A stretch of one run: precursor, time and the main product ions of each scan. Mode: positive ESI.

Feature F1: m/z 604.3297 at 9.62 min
{107.0491, 4} / {111.0438, 18} / {112.0471, 4} / {129.0544, 13} / {135.0805, 100}
{136.0839, 31} / {183.1020, 26} / {184.1045, 11} / {187.0966, 64} / {188.0999, 27}
{201.1123, 71} / {202.1155, 39} / {209.1171, 40} / {210.1210, 19} / {241.1435, 30}
{242.1472, 23} / {255.1591, 18} / {256.1636, 16} / {325.1828, 4} / {326.1836, 4}
{387.2014, 21} / {388.2050, 36} / {402.2197, 6} / {419.2240, 8} / {420.2249, 18}
{442.2501, 9} / {494.2612, 17} / {588.3096, 25}

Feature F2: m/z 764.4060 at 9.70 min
{287.1340, 9} / {301.1464, 51} / {315.2502, 13} / {487.3209, 52} / {501.3347, 77}
{579.6754, 7} / {615.4490, 7} / {629.5084, 21} / {687.4620, 100} / {747.4819, 37}
{755.7794, 7}

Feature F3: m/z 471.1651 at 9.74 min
{193.0110, 73} / {199.0400, 15} / {261.1664, 10} / {385.1460, 100} / {386.1323, 6}
{403.1293, 70} / {413.3385, 3} / {427.1517, 16} / {435.1852, 9} / {453.3212, 10}
{454.4828, 4}

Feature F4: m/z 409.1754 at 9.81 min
{139.9983, 6} / {309.2196, 4} / {349.2502, 7} / {351.1502, 6} / {356.2937, 10}
{357.4393, 4} / {363.3616, 6} / {364.2834, 6} / {373.3437, 4} / {374.3530, 48}
{375.3926, 3} / {390.1976, 5} / {391.3300, 100} / {392.3390, 70}

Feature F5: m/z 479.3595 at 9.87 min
{98.9980, 4} / {102.1279, 14} / {143.1212, 4} / {154.9239, 5} / {157.0323, 5}
{172.0366, 6} / {245.8185, 6} / {308.1968, 63} / {326.9500, 6} / {350.2676, 4}
{374.2442, 32} / {383.0127, 5} / {392.2542, 100} / {402.2393, 53} / {423.1322, 11}
{437.1389, 6}

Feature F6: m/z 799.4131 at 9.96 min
{395.2555, 18} / {428.4488, 19} / {440.3074, 18} / {453.8631, 30} / {485.1926, 24}
{581.9122, 30} / {592.7938, 61} / {609.3232, 23} / {613.8171, 15} / {626.7187, 21}
{636.6227, 17} / {670.5853, 24} / {679.4663, 12} / {701.2141, 23} / {705.6152, 29}
{714.0356, 13} / {715.3255, 38} / {723.4847, 15} / {729.4596, 26} / {741.4253, 100}
{753.8912, 13} / {755.1998, 12} / {757.5492, 16} / {763.1193, 14} / {767.6041, 32}
{769.0488, 15} / {781.1724, 53} / {781.9325, 56}

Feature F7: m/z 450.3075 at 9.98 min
{370.4588, 3} / {377.4221, 4} / {390.3181, 6} / {391.2803, 4} / {392.3651, 100}
{404.6908, 3} / {432.3128, 15} / {433.3828, 5} / {434.1106, 4} / {450.3061, 4}

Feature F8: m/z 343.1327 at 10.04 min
{104.9929, 47} / {221.0605, 21} / {223.0278, 100} / {240.1913, 29} / {283.2290, 4}
{325.1678, 11}

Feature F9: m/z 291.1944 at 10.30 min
{123.1311, 8} / {135.1418, 8} / {137.1448, 7} / {149.1449, 11} / {151.0520, 25}
{163.1097, 5} / {169.1826, 5} / {175.1005, 4} / {177.1974, 7} / {181.1523, 5}
{189.2139, 11} / {190.2175, 21} / {192.1839, 5} / {193.1938, 8} / {205.1955, 5}
{206.2246, 7} / {207.1694, 31} / {215.2517, 9} / {217.1669, 12} / {231.1425, 16}
{233.2206, 12} / {234.1388, 8} / {235.2620, 10} / {245.2525, 10} / {249.2470, 11}
{272.3305, 6} / {273.3141, 100} / {275.2188, 5}

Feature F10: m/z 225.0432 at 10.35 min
{105.0334, 100} / {108.9038, 3} / {109.1007, 4} / {123.1165, 4} / {147.0439, 3}
{151.1109, 3} / {165.0545, 4} / {166.9574, 93} / {179.1798, 5} / {183.1126, 4}
{184.9688, 6} / {197.0967, 9} / {207.1743, 12} / {209.0288, 58} / {211.0090, 18}

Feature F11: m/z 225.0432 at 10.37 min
{95.0606, 3} / {97.0058, 9} / {104.9926, 61} / {107.0386, 6} / {109.1369, 5}
{123.1444, 16} / {129.0904, 4} / {139.1274, 8} / {147.0788, 3} / {149.1137, 3}
{151.1834, 10} / {161.1408, 4} / {165.1081, 5} / {179.1272, 15} / {189.2065, 10}
{197.1355, 17} / {207.1675, 90} / {208.0625, 4} / {208.9873, 100} / {210.0619, 5}
{210.9759, 10}

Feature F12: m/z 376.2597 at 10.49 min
{209.1816, 15} / {210.1570, 5} / {270.2134, 7} / {275.1758, 12} / {287.9111, 5}
{290.2614, 5} / {291.1230, 19} / {292.1633, 50} / {293.1529, 100} / {294.2427, 6}
{299.2287, 5} / {302.2018, 31} / {306.2139, 14} / {313.1440, 7} / {316.2668, 5}
{318.2889, 15} / {319.2488, 8} / {331.1767, 6} / {332.2119, 8} / {334.2398, 13}
{358.2609, 100} / {359.2655, 19}

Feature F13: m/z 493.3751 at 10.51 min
{102.0464, 48} / {278.2213, 3} / {374.3520, 5} / {392.3475, 100} / {393.3885, 8}
{394.3458, 12} / {431.1593, 3} / {433.3579, 9} / {448.4290, 16} / {475.2740, 24}
{476.3261, 29} / {485.4464, 3} / {493.3684, 8}

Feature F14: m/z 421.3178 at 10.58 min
{319.2279, 61} / {337.2162, 13} / {375.3756, 5} / {376.3264, 100}

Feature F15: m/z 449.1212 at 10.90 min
{209.0488, 7} / {277.1983, 12} / {309.2499, 7} / {319.2795, 14} / {331.3477, 11}
{335.2227, 6} / {346.3904, 8} / {362.3158, 9} / {364.2736, 6} / {365.1697, 7}
{369.3318, 6} / {376.2656, 43} / {389.2142, 20} / {391.3822, 46} / {392.3049, 7}
{393.3305, 22} / {403.3831, 10} / {404.3913, 74} / {405.4109, 7} / {413.4021, 18}
{416.3605, 7} / {420.3451, 6} / {430.4890, 9} / {431.3889, 100} / {432.3578, 10}
{433.1377, 9} / {438.3956, 6} / {440.9750, 20}

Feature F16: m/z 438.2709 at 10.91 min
{308.1967, 25} / {309.2004, 62} / {356.1589, 3} / {374.2432, 5} / {375.2475, 48}
{392.2548, 9} / {393.2577, 100}

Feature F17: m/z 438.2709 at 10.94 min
{392.3585, 11} / {393.3109, 85} / {420.3078, 8} / {421.2711, 100}

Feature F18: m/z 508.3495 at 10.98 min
{132.1146, 18} / {226.1939, 15} / {244.1035, 22} / {253.0309, 28} / {281.2802, 19}
{283.9817, 30} / {289.2385, 16} / {307.0838, 31} / {322.2874, 17} / {355.2115, 29}
{357.2412, 16} / {371.2677, 32} / {394.4523, 26} / {406.1729, 49} / {421.2165, 30}
{423.2005, 30} / {429.3517, 16} / {448.2857, 30} / {449.3148, 22} / {450.7774, 15}
{462.4949, 26} / {470.2744, 18} / {472.3656, 40} / {473.3247, 62} / {476.9184, 22}
{490.4515, 100} / {491.3751, 100} / {499.4082, 58}

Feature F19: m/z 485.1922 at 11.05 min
{181.1406, 7} / {191.1271, 4} / {225.0138, 7} / {291.2511, 4} / {319.0617, 10}
{323.2954, 6} / {359.4391, 6} / {377.4067, 6} / {383.2710, 7} / {395.2422, 26}
{396.2473, 64} / {397.3159, 5} / {403.4305, 4} / {410.2290, 4} / {411.3098, 4}
{422.6917, 6} / {425.2323, 14} / {426.4567, 10} / {427.4351, 20} / {441.3990, 5}
{446.5439, 10} / {453.4453, 6} / {466.7488, 23} / {467.4034, 93} / {468.3025, 100}
{474.3745, 15} / {476.7261, 15} / {477.5540, 8}

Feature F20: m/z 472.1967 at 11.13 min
{246.1530, 9} / {267.2853, 10} / {271.2143, 9} / {287.2681, 13} / {314.2370, 9}
{328.9783, 9} / {350.2792, 10} / {359.3565, 10} / {367.2910, 11} / {370.1764, 9}
{373.8179, 13} / {385.2064, 19} / {386.1576, 69} / {387.1758, 35} / {388.2735, 12}
{399.2655, 17} / {409.3208, 24} / {411.9059, 21} / {414.4425, 43} / {423.2909, 36}
{427.3790, 77} / {428.1335, 9} / {437.4984, 14} / {443.3782, 10} / {454.5215, 100}
{455.4478, 59} / {456.1120, 13} / {463.2587, 28}

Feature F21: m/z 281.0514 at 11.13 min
{91.9010, 1} / {95.0841, 1} / {145.1011, 1} / {149.1319, 1} / {233.8587, 1}
{235.1106, 1} / {245.2238, 1} / {253.1238, 1} / {263.1435, 1} / {263.1981, 1}
{263.2362, 1} / {281.0515, 100}

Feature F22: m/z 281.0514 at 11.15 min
{109.0305, 7} / {121.0891, 5} / {123.0544, 6} / {141.0619, 3} / {145.0108, 9}
{151.1234, 4} / {153.1106, 8} / {161.1646, 5} / {181.0483, 7} / {191.1949, 4}
{197.1662, 10} / {205.0954, 9} / {207.1131, 6} / {221.2423, 9} / {223.2158, 4}
{225.2516, 4} / {231.2491, 5} / {239.2577, 6} / {245.2260, 24} / {249.2271, 11}
{262.3002, 5} / {263.2802, 100}

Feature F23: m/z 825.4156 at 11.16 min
{126.8867, 2} / {173.1630, 2} / {180.7875, 2} / {236.7801, 1} / {248.2846, 1}
{410.2742, 1} / {424.9392, 1} / {466.8764, 2} / {655.0648, 2} / {694.7621, 1}
{723.6063, 2} / {788.9557, 2} / {825.4139, 100}

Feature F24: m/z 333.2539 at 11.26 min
{135.1317, 4} / {177.0397, 5} / {185.1079, 4} / {202.2377, 4} / {203.0931, 7}
{205.1174, 4} / {211.2362, 19} / {217.0901, 8} / {225.2620, 5} / {237.2732, 7}
{240.2876, 3} / {247.2036, 5} / {248.0765, 4} / {249.1104, 9} / {250.2132, 25}
{251.2111, 5} / {257.2253, 5} / {275.2657, 17} / {277.1975, 20} / {287.2994, 12}
{289.2048, 5} / {291.0525, 4} / {297.2990, 6} / {303.2650, 5} / {305.2552, 5}
{307.1238, 4} / {315.1852, 100} / {316.2368, 26}

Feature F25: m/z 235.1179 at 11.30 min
{97.1201, 100} / {107.1409, 3} / {111.0869, 4} / {118.0781, 16} / {135.0693, 16}
{137.1655, 15} / {139.0945, 5} / {147.0640, 4} / {151.0109, 30} / {161.1455, 8}
{163.0923, 3} / {165.0752, 74} / {175.1708, 6} / {177.2111, 4} / {179.0716, 86}
{189.1631, 13} / {190.8677, 7} / {193.0864, 27} / {207.2069, 10} / {217.1866, 93}

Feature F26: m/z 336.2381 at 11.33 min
{89.0017, 13} / {113.0552, 4} / {133.1099, 5} / {137.0271, 5} / {177.0778, 5}
{178.0960, 11} / {195.1504, 25} / {198.1243, 10} / {219.2515, 6} / {223.0632, 9}
{224.2196, 4} / {234.2059, 11} / {235.1335, 11} / {237.1065, 12} / {259.1818, 7}
{266.2838, 4} / {280.1647, 16} / {287.2708, 17} / {291.2659, 44} / {292.2740, 6}
{294.2014, 15} / {300.3329, 13} / {301.2971, 8} / {306.2958, 4} / {308.3490, 10}
{318.2834, 100} / {319.3331, 15} / {320.6756, 4}

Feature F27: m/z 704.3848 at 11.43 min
{187.0179, 5} / {201.0629, 4} / {241.0510, 28} / {255.0767, 13} / {287.1176, 16}
{301.1577, 49} / {373.2420, 6} / {387.2097, 20} / {427.2422, 25} / {441.2529, 49}
{487.2621, 100} / {501.3561, 15} / {515.3605, 15} / {569.3828, 5} / {573.4224, 19}
{615.4123, 17} / {627.3506, 45} / {633.4380, 12} / {686.1089, 3} / {687.4386, 30}

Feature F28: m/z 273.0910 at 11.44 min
{117.1366, 1} / {135.0808, 2} / {149.0599, 4} / {149.0937, 1} / {152.1100, 1}
{155.0116, 1} / {161.0976, 1} / {203.1069, 1} / {215.1386, 1} / {245.1520, 1}
{253.1372, 1} / {254.2865, 1} / {255.1741, 2} / {273.0912, 100}

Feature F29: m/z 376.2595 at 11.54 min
{131.1421, 7} / {137.0908, 7} / {169.1530, 6} / {220.0356, 5} / {254.1458, 5}
{270.3100, 15} / {275.2518, 10} / {277.2824, 7} / {288.2433, 18} / {292.1139, 9}
{293.1887, 76} / {294.2344, 11} / {302.3192, 27} / {303.2764, 6} / {303.9554, 6}
{306.2304, 39} / {313.0712, 8} / {316.1070, 17} / {316.9103, 6} / {318.1729, 8}
{319.2666, 13} / {320.2690, 9} / {321.0161, 12} / {328.2765, 6} / {331.1458, 14}
{341.2857, 8} / {358.2882, 100} / {359.2171, 61}

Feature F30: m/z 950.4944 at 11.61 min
{287.1905, 13} / {301.2203, 38} / {315.2654, 4} / {387.2667, 6} / {427.3538, 4}
{473.3353, 9} / {487.3254, 62} / {501.3583, 35} / {573.4419, 3} / {615.6289, 5}
{629.7189, 3} / {673.5297, 40} / {687.4479, 100} / {688.1738, 5} / {801.6845, 5}
{815.5922, 27} / {873.6367, 85} / {915.7775, 3} / {932.4600, 3} / {933.6760, 6}

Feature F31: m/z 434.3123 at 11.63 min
{113.0170, 11} / {211.0233, 9} / {234.7299, 11} / {237.1116, 9} / {321.1454, 32}
{322.1635, 10} / {323.0267, 45} / {325.0974, 16} / {338.1473, 16} / {349.2859, 8}
{350.2250, 14} / {354.3182, 16} / {363.0775, 8} / {370.2500, 10} / {374.2639, 9}
{374.8880, 10} / {376.1845, 59} / {377.2701, 11} / {388.3419, 27} / {389.3907, 16}
{393.2158, 14} / {399.3523, 12} / {402.4124, 15} / {403.2827, 19} / {416.3518, 100}
{417.3656, 48} / {419.0193, 10} / {425.8899, 37}

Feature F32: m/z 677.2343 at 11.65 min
{322.2730, 20} / {337.2694, 8} / {343.3148, 23} / {357.1440, 19} / {400.1253, 19}
{420.6877, 9} / {424.2843, 10} / {461.4562, 11} / {462.2063, 9} / {495.3496, 13}
{502.1935, 11} / {515.1672, 11} / {517.8648, 7} / {527.2133, 7} / {565.3777, 14}
{578.5947, 9} / {584.5249, 8} / {587.5026, 10} / {592.1829, 16} / {603.1662, 10}
{614.4221, 13} / {615.2214, 16} / {617.1499, 32} / {619.2833, 13} / {621.4047, 8}
{633.4503, 34} / {659.7995, 70} / {668.6995, 100}

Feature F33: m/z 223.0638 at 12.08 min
{105.0334, 12} / {106.9040, 2} / {129.0696, 2} / {135.1177, 2} / {139.0753, 7}
{145.0649, 5} / {153.0907, 3} / {162.9261, 3} / {164.9576, 42} / {167.1062, 2}
{177.1654, 1} / {182.9682, 2} / {205.1012, 4} / {205.1594, 3} / {205.1966, 2}
{207.0325, 46} / {209.0116, 12} / {223.0638, 100}

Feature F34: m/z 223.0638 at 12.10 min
{95.0584, 4} / {105.0177, 13} / {107.0480, 9} / {109.1125, 4} / {122.9834, 6}
{139.0793, 12} / {151.1451, 9} / {153.1104, 15} / {163.0976, 9} / {165.1205, 17}
{165.8587, 8} / {177.1766, 15} / {179.1654, 13} / {187.2397, 17} / {205.2328, 84}
{206.1037, 9} / {207.0222, 100} / {208.9969, 47}

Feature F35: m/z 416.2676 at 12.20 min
{127.1375, 7} / {209.2206, 7} / {221.1855, 10} / {283.2761, 8} / {285.1280, 13}
{295.1672, 7} / {297.3442, 8} / {299.7735, 10} / {310.1973, 9} / {314.2920, 16}
{327.1125, 6} / {331.2683, 14} / {339.2599, 50} / {346.0768, 8} / {353.3585, 22}
{357.2925, 34} / {358.2943, 34} / {371.3201, 100} / {372.3132, 25} / {373.2810, 10}
{374.4165, 13} / {375.4254, 12} / {381.3961, 14} / {398.4258, 85} / {399.4428, 55}
{400.2827, 10} / {401.0056, 6} / {407.4745, 6}

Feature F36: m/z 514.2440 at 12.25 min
{273.2281, 5} / {326.3004, 4} / {353.3398, 6} / {381.2263, 6} / {411.3815, 3}
{427.3177, 4} / {429.3731, 4} / {451.4767, 4} / {454.1606, 3} / {461.9724, 4}
{469.4062, 29} / {479.1689, 4} / {488.9952, 3} / {491.8993, 6} / {496.4063, 100}
{497.5501, 65}

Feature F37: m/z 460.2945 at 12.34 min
{140.0500, 8} / {321.3432, 27} / {348.3269, 100} / {404.3255, 4} / {415.3928, 6}
{443.4153, 8}

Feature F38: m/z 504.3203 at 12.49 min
{205.1389, 15} / {271.1645, 12} / {300.2712, 15} / {343.2346, 10} / {374.3534, 37}
{379.4303, 9} / {383.3782, 13} / {384.3381, 13} / {393.2015, 9} / {399.3226, 16}
{401.7985, 44} / {402.4432, 22} / {404.3814, 9} / {419.1846, 17} / {420.2535, 12}
{428.4842, 9} / {444.3712, 9} / {445.3320, 12} / {446.4834, 16} / {448.2531, 27}
{459.4129, 31} / {469.3851, 10} / {476.2914, 9} / {485.5010, 9} / {486.3897, 100}
{487.4066, 42} / {493.4307, 15} / {496.3631, 71}

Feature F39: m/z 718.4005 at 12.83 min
{201.0735, 8} / {241.1056, 5} / {255.1762, 13} / {301.1646, 27} / {315.1999, 11}
{387.3160, 21} / {401.2664, 12} / {441.3829, 12} / {455.4286, 16} / {501.3502, 72}
{515.3504, 5} / {529.3825, 7} / {587.4174, 13} / {629.4631, 17} / {641.4284, 31}
{647.3851, 15} / {699.9432, 3} / {700.7171, 18} / {701.5463, 100}

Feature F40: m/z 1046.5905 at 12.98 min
{257.0739, 6} / {329.2302, 15} / {347.3318, 5} / {383.3618, 14} / {393.3369, 5}
{401.2169, 17} / {455.4132, 7} / {475.4700, 9} / {513.7111, 6} / {529.4633, 7}
{547.3626, 5} / {555.2969, 8} / {583.5323, 13} / {601.4744, 28} / {729.5723, 7}
{734.4229, 6} / {783.5782, 12} / {794.4926, 5} / {801.4910, 46} / {819.4701, 9}
{911.7136, 9} / {929.4522, 8} / {958.8094, 5} / {961.4593, 15} / {983.7614, 12}
{986.4531, 5} / {1001.6194, 100} / {1025.0203, 8}

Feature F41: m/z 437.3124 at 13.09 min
{95.0852, 5} / {109.1012, 4} / {121.1011, 4} / {135.1169, 3} / {145.1011, 3}
{207.1127, 5} / {308.1967, 100} / {357.3153, 5} / {367.2995, 7} / {374.2436, 39}
{375.3254, 5} / {384.3265, 12} / {385.3103, 35} / {392.2543, 27} / {402.3371, 13}
{403.3205, 18}

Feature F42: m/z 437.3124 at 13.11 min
{384.4090, 3} / {392.2939, 100} / {402.4034, 16} / {419.4209, 29} / {420.3854, 19}

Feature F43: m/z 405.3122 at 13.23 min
{155.1284, 4} / {169.0874, 36} / {170.0647, 100} / {187.1471, 4} / {292.2184, 5}
{387.2998, 11} / {388.4066, 5}

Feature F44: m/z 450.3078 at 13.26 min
{235.1221, 5} / {294.1689, 3} / {387.3679, 3} / {391.2464, 6} / {392.2718, 100}
{392.9784, 5} / {405.0618, 6} / {432.2141, 36} / {433.2584, 14}

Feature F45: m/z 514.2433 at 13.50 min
{135.0273, 9} / {227.1799, 18} / {309.2613, 6} / {339.3659, 9} / {368.3773, 8}
{373.2326, 9} / {383.3795, 7} / {401.3151, 7} / {429.0903, 22} / {430.4189, 11}
{432.2925, 7} / {433.3262, 6} / {437.8060, 11} / {439.4079, 14} / {450.3460, 6}
{451.5206, 13} / {454.1825, 22} / {455.7656, 17} / {456.4255, 7} / {461.9668, 8}
{468.4459, 20} / {469.4720, 8} / {470.2973, 8} / {496.4930, 100} / {497.5516, 32}
{503.1553, 8} / {505.8533, 53} / {506.4833, 30}

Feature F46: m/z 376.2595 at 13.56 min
{120.9918, 4} / {163.1238, 8} / {191.0851, 7} / {208.8293, 5} / {211.1602, 4}
{229.9972, 5} / {231.1833, 4} / {232.1540, 4} / {250.2184, 13} / {271.9021, 6}
{277.1703, 8} / {282.1983, 8} / {292.2451, 9} / {293.1811, 52} / {295.3393, 5}
{299.2419, 7} / {302.1967, 10} / {313.3410, 4} / {318.2497, 12} / {331.3193, 17}
{333.2396, 8} / {338.1697, 4} / {340.2845, 6} / {341.2755, 9} / {344.2264, 7}
{349.0995, 6} / {358.3558, 100} / {359.2458, 47}

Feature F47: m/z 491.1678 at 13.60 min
{319.2762, 8} / {321.9714, 6} / {371.3199, 29} / {379.3302, 16} / {388.2648, 7}
{392.2570, 100} / {406.2986, 8} / {409.1476, 6} / {423.3224, 7} / {429.3338, 13}
{431.3347, 25} / {432.3625, 9} / {433.3802, 26} / {435.4521, 8} / {445.4461, 7}
{449.3193, 11} / {450.2660, 6} / {455.2708, 11} / {457.5097, 9} / {459.3965, 13}
{469.3327, 9} / {472.3538, 5} / {473.3434, 93} / {474.4734, 25} / {475.2322, 12}
{480.4486, 6} / {482.2509, 35} / {482.8574, 17}

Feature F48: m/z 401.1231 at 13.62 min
{161.2058, 4} / {193.1103, 5} / {199.1451, 18} / {200.1786, 7} / {201.1440, 27}
{225.1929, 4} / {248.2592, 5} / {255.2028, 6} / {265.1993, 4} / {283.2248, 5}
{299.2935, 39} / {300.1927, 99} / {301.1838, 100} / {302.1870, 5} / {327.3514, 6}
{329.3093, 16} / {340.6719, 8} / {341.3654, 7} / {343.1136, 8} / {345.1427, 5}
{355.4210, 6} / {356.8442, 9} / {365.4472, 11} / {366.3034, 5} / {369.2661, 8}
{383.3913, 62} / {384.7250, 4} / {393.0772, 8}

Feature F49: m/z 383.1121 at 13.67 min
{123.0806, 4} / {148.9540, 33} / {155.1006, 3} / {211.2114, 4} / {217.0219, 3}
{235.0971, 20} / {245.1952, 3} / {249.0260, 5} / {261.2042, 6} / {269.0324, 3}
{281.0695, 3} / {283.2297, 5} / {297.0190, 100} / {298.1580, 6} / {307.2707, 4}
{309.1840, 6} / {313.2852, 4} / {320.3909, 3} / {323.3869, 8} / {327.0480, 13}
{337.3644, 6} / {338.2850, 11} / {364.3261, 6} / {365.3522, 61} / {366.2138, 5}

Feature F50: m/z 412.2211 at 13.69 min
{257.0900, 4} / {313.1523, 20} / {355.1505, 100} / {356.1580, 69} / {369.2148, 3}
{412.2206, 56}

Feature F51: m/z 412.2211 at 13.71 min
{313.1101, 9} / {355.2014, 37} / {356.1993, 100} / {357.1934, 4} / {369.2795, 17}
{394.3888, 5} / {395.3847, 5}

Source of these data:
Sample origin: Homo sapiens
Instrument: LTQ Orbitrap Velos
Time: 12 h
Treatment: mock infection (no virus)
Method: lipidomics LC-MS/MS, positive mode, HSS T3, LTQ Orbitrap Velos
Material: primary lung fibroblasts
Study: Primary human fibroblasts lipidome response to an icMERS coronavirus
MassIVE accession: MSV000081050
